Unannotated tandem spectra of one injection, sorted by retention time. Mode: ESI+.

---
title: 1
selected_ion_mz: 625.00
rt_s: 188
m_z: [100.112,112.112,114.092,130.159,261.131,305.157,306.161,319.137,330.206,347.155,349.173,358.270,380.096,393.247,394.250,451.214,477.223,495.234]
ab: [43,40,85,35,71,999,131,250,72,41,63,80,42,261,48,41,51,106]

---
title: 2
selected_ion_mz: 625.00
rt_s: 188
m_z: [112.113,114.092,148.112,261.131,305.157,305.334,306.161,319.136,330.206,347.157,349.174,358.270,380.096,393.247,394.249,451.214,477.224,495.234]
ab: [37,65,36,47,999,34,130,162,68,41,58,44,38,280,56,37,34,78]

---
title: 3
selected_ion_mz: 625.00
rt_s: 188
m_z: [112.113,114.092,148.113,305.158,305.335,306.162,307.164,319.137,321.128,330.206,347.158,349.174,380.095,393.247,394.250,451.216,474.249,495.234]
ab: [32,50,42,999,41,144,23,70,28,60,39,62,31,287,58,25,30,53]

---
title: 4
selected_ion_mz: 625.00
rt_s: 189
m_z: [112.112,114.092,148.112,305.158,305.334,306.161,307.163,319.137,321.128,330.206,347.157,349.173,380.096,393.247,394.250,451.215,474.249,495.234]
ab: [24,46,46,999,45,152,26,26,30,60,37,64,26,280,53,23,33,44]

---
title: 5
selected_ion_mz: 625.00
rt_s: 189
m_z: [112.112,114.092,148.112,296.161,305.158,305.334,306.161,307.164,321.128,330.206,347.158,349.173,380.096,393.247,394.250,474.248,477.223,495.235]
ab: [31,50,50,27,999,43,150,26,28,52,35,77,33,284,53,41,33,73]

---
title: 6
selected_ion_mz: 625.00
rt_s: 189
m_z: [112.112,114.092,148.112,296.160,305.157,306.161,315.169,330.206,347.157,349.173,380.095,393.247,394.249,451.214,474.247,477.223,495.234,496.236]
ab: [53,59,54,48,999,126,53,43,36,87,49,387,81,35,74,85,190,49]

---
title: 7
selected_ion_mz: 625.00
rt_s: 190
m_z: [112.112,114.092,148.112,227.176,296.161,305.157,306.162,315.170,349.173,371.197,380.095,393.247,394.250,451.215,474.249,477.223,495.234,496.238]
ab: [115,111,62,59,106,940,123,142,105,83,111,999,191,71,175,223,479,133]

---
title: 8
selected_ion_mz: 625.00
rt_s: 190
m_z: [108.045,112.112,114.092,227.175,296.161,305.157,315.133,315.170,371.196,380.095,393.247,394.250,451.214,474.248,475.252,477.223,495.234,496.236]
ab: [49,87,88,69,89,262,50,80,68,93,999,201,50,228,63,128,298,79]

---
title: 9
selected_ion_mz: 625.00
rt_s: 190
m_z: [108.045,112.112,114.092,227.176,279.093,296.161,305.157,358.270,371.197,380.095,393.247,394.250,451.214,474.248,475.252,477.223,495.234,496.236]
ab: [57,99,97,78,49,102,84,77,82,111,999,190,51,347,91,76,189,48]

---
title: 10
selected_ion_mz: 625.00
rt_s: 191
m_z: [112.112,114.092,150.056,162.102,227.176,228.161,296.161,358.270,371.197,380.095,381.201,393.247,394.250,451.215,474.249,475.252,488.229,495.236]
ab: [130,135,83,72,94,72,153,152,147,173,69,999,196,67,477,130,72,151]

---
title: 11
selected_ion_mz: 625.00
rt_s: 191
m_z: [100.113,112.112,114.092,150.055,162.102,201.047,279.093,296.160,358.270,371.196,380.095,381.201,393.247,394.250,474.248,475.250,488.226,495.237]
ab: [124,245,194,168,150,115,116,324,237,325,360,121,999,200,535,138,219,177]

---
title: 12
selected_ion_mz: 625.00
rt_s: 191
m_z: [84.960,100.112,112.112,114.092,150.055,162.056,162.103,201.048,279.093,296.161,312.196,358.270,371.197,380.096,393.247,474.249,488.228,495.238]
ab: [206,236,497,263,331,253,351,207,213,738,250,329,764,780,999,522,484,220]

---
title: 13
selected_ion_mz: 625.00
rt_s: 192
m_z: [100.112,112.113,150.056,162.055,162.102,201.047,279.095,296.161,312.196,358.270,371.197,380.096,380.213,392.215,393.248,451.216,474.248,488.228]
ab: [337,758,453,344,388,266,276,922,315,267,999,991,248,269,642,250,267,356]

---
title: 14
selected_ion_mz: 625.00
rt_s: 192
m_z: [100.112,112.112,114.092,135.032,150.056,162.055,162.102,201.048,279.095,296.161,312.197,358.269,371.197,372.201,380.096,392.215,393.247,470.370]
ab: [310,896,200,200,453,286,346,241,250,790,301,313,913,214,999,239,421,221]

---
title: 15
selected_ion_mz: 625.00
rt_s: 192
m_z: [100.112,112.112,135.032,150.055,162.056,162.102,201.047,279.094,296.160,312.196,358.270,371.197,380.095,380.214,392.216,393.248,470.370,495.240]
ab: [305,900,224,434,292,380,239,239,813,304,502,877,999,230,250,379,297,227]

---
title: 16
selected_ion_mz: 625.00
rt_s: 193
m_z: [95.050,100.112,112.113,135.033,150.055,162.055,162.102,279.094,296.161,312.196,328.190,358.270,371.197,380.095,380.213,392.215,393.247,470.370]
ab: [224,274,693,261,456,258,493,225,999,279,235,449,821,953,262,260,357,427]

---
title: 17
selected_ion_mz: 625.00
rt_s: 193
m_z: [95.050,112.112,135.032,150.055,162.055,162.103,279.094,296.161,297.164,312.195,328.189,358.270,371.197,380.095,380.215,392.215,393.246,470.369]
ab: [153,270,172,298,167,470,139,999,177,154,155,187,495,623,260,171,235,375]

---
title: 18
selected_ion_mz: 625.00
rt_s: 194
m_z: [95.050,112.112,135.032,150.055,162.055,162.102,201.047,296.161,297.164,312.196,328.191,371.197,380.096,380.214,392.215,393.247,470.370,495.241]
ab: [123,160,145,240,137,462,115,999,170,146,146,410,560,270,169,191,326,111]

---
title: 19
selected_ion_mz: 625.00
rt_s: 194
m_z: [91.054,95.050,112.112,114.092,135.032,150.056,162.055,162.102,296.161,297.164,312.195,328.191,371.197,380.095,380.214,392.215,393.246,470.370]
ab: [144,158,159,136,181,331,169,465,999,171,223,192,524,732,296,297,272,360]

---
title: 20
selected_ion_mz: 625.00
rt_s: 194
m_z: [95.050,112.040,112.113,135.032,150.055,162.055,162.102,296.161,312.196,328.191,371.197,372.201,380.096,380.214,392.215,393.247,470.370,495.241]
ab: [224,256,196,262,450,257,367,805,409,234,755,177,999,265,470,388,408,178]

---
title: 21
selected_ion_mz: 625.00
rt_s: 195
m_z: [95.050,112.039,112.112,135.032,150.055,162.055,279.093,296.160,312.196,328.190,371.197,372.199,380.095,380.214,392.215,393.245,470.370,495.240]
ab: [208,331,156,253,409,238,167,325,522,173,793,176,999,203,399,425,366,161]

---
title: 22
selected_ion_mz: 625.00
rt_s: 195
m_z: [95.050,112.040,135.032,150.055,162.055,201.048,279.094,312.196,313.198,371.197,372.200,380.095,380.214,381.099,392.215,393.246,470.369,495.241]
ab: [205,304,236,379,264,147,159,743,141,782,178,999,217,159,327,403,274,155]

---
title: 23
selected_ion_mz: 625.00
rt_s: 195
m_z: [95.050,112.039,112.112,135.032,150.055,162.055,218.042,312.196,313.199,371.197,372.200,380.095,380.213,381.099,392.215,393.246,470.370,495.240]
ab: [177,172,121,214,344,229,127,829,162,656,167,999,207,147,288,370,148,135]

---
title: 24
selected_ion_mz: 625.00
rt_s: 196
m_z: [95.050,107.038,135.032,150.055,162.056,178.051,218.043,312.196,313.200,371.197,372.201,380.096,380.213,381.099,392.216,393.246,470.370,495.241]
ab: [161,104,210,336,147,103,128,691,152,454,100,999,121,151,170,273,93,84]

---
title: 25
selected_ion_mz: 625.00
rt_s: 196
m_z: [95.050,107.038,122.060,135.032,150.055,162.056,178.050,218.043,312.196,313.199,330.206,371.197,372.200,380.095,381.099,392.216,393.246,470.370]
ab: [154,89,76,206,322,94,95,129,590,122,70,314,71,999,156,94,172,90]

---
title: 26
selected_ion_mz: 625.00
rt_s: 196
m_z: [95.050,107.038,122.060,123.048,135.032,150.055,162.055,178.050,218.043,312.196,313.199,330.207,371.197,372.200,380.095,381.099,393.247,470.370]
ab: [149,85,81,59,195,327,88,91,133,679,141,97,284,68,999,153,176,78]

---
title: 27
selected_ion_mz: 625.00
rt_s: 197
m_z: [95.050,107.038,122.061,135.032,150.055,162.055,178.050,218.042,312.196,313.199,330.206,371.197,372.200,377.142,380.095,381.098,393.247,394.249]
ab: [132,72,65,170,281,107,78,115,999,201,160,322,70,62,854,132,302,66]

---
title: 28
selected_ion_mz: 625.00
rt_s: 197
m_z: [95.050,135.032,149.024,150.055,162.055,218.043,279.093,312.196,313.200,330.206,371.197,372.200,377.143,380.095,381.099,393.247,394.248,495.240]
ab: [55,67,42,113,80,49,42,999,215,168,262,61,51,378,60,390,82,51]

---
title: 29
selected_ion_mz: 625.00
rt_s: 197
m_z: [112.112,149.023,150.055,162.056,212.107,312.196,312.375,313.200,330.207,331.209,363.163,371.197,372.200,377.144,380.096,393.247,394.249,495.241]
ab: [29,33,38,63,43,999,35,202,151,31,32,199,47,40,125,372,78,39]

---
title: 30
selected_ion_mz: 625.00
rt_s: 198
m_z: [149.024,162.055,212.107,297.173,312.196,312.375,313.199,330.206,349.183,363.163,371.197,372.200,377.142,380.096,393.247,394.248,425.279,495.241]
ab: [27,52,42,26,999,38,216,134,31,30,175,35,30,32,206,44,32,31]

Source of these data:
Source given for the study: cover crops
Study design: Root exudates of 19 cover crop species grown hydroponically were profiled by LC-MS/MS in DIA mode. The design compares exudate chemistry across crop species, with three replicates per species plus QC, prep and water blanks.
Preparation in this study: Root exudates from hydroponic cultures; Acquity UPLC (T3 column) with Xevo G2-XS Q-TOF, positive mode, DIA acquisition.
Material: root exudate
Method: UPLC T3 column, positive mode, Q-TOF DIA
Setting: hydroponic
Study: CoverCrop RootExudates LCMS/MS DIA
